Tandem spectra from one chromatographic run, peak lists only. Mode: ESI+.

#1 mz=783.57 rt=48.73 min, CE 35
mz,intensity
355.29,13
443.23,6
449.31,7
467.73,8
476.49,12
500.38,26
502.23,100
504.37,12
518.42,16
520.30,87
521.25,29
523.36,10
563.26,6
599.63,21
611.11,8
641.42,80
642.22,41
689.38,11
709.26,9
723.28,28
724.64,8
736.61,6

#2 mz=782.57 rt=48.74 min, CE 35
mz,intensity
244.26,4
251.02,5
321.04,5
355.40,11
476.48,8
500.41,4
502.44,61
504.48,11
520.30,27
537.47,4
564.82,10
577.35,8
599.46,15
607.23,6
640.99,30
641.59,100
684.52,4
707.65,5
722.48,23
723.31,11
739.61,5
764.15,3

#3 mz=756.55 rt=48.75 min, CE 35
mz,intensity
398.84,10
409.48,5
416.34,9
419.21,13
431.48,7
473.35,9
478.46,71
486.33,7
494.42,8
496.34,78
500.40,100
507.03,5
517.35,11
528.63,6
573.70,16
613.13,6
615.20,50
642.65,5
648.51,6
722.36,9
728.41,8
738.35,12

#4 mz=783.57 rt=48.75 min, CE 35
mz,intensity
269.44,7
355.48,13
487.29,9
500.54,23
501.41,13
502.42,100
503.44,28
504.31,25
505.85,7
518.36,15
520.26,59
522.44,6
553.29,12
599.55,24
611.55,8
615.12,10
641.55,95
642.36,31
695.29,6
723.49,20
724.48,9
764.42,6

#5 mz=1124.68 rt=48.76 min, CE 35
mz,intensity
864.46,4
994.52,3
995.55,9
1038.58,7
1065.67,35
1066.57,100
1067.53,8
1096.65,4
1105.60,6
1106.62,28

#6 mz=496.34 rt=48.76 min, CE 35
mz,intensity
184.09,40
478.31,100

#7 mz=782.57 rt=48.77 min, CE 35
mz,intensity
261.39,4
262.17,6
264.37,4
269.40,8
355.32,6
359.30,6
378.29,4
443.72,5
502.39,28
504.22,23
517.94,10
519.32,5
520.43,10
522.35,6
558.67,6
599.53,7
641.39,100
664.13,9
698.15,5
722.40,18
723.60,8
764.27,5

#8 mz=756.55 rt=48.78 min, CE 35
mz,intensity
313.27,17
444.23,11
474.63,7
477.05,19
478.42,35
495.14,4
496.37,100
500.43,48
518.16,34
528.46,11
546.65,23
573.21,21
614.66,11
615.62,31
697.63,3
726.97,21

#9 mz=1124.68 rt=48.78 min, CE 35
mz,intensity
864.50,3
994.63,3
995.60,8
1038.60,6
1065.71,28
1066.58,100
1067.63,7
1096.60,3
1105.58,5
1106.59,27

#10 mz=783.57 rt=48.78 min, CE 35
mz,intensity
355.41,24
500.44,27
502.37,100
503.28,62
504.51,9
505.33,26
518.21,24
519.47,20
520.36,42
521.53,30
533.56,9
599.26,15
600.49,9
641.13,74
641.91,28
642.59,28
644.23,13
685.39,13
692.29,11
719.38,16
723.48,39
724.32,22

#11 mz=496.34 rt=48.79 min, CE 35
mz,intensity
184.13,42
478.32,100

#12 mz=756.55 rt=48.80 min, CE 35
mz,intensity
226.34,5
407.63,3
475.41,5
478.34,26
484.15,7
496.28,50
500.36,100
513.53,7
516.11,14
573.50,17
615.23,4
625.65,9
688.98,7
697.24,5
727.25,8

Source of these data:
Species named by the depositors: Spinacia oleracea
MS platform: LTQ-FT (Thermo Fisher Scientific)
This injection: tissue: leaf; organism: Spinacia oleracea; cultivar: Wasesaradaakari; treatment: normal film
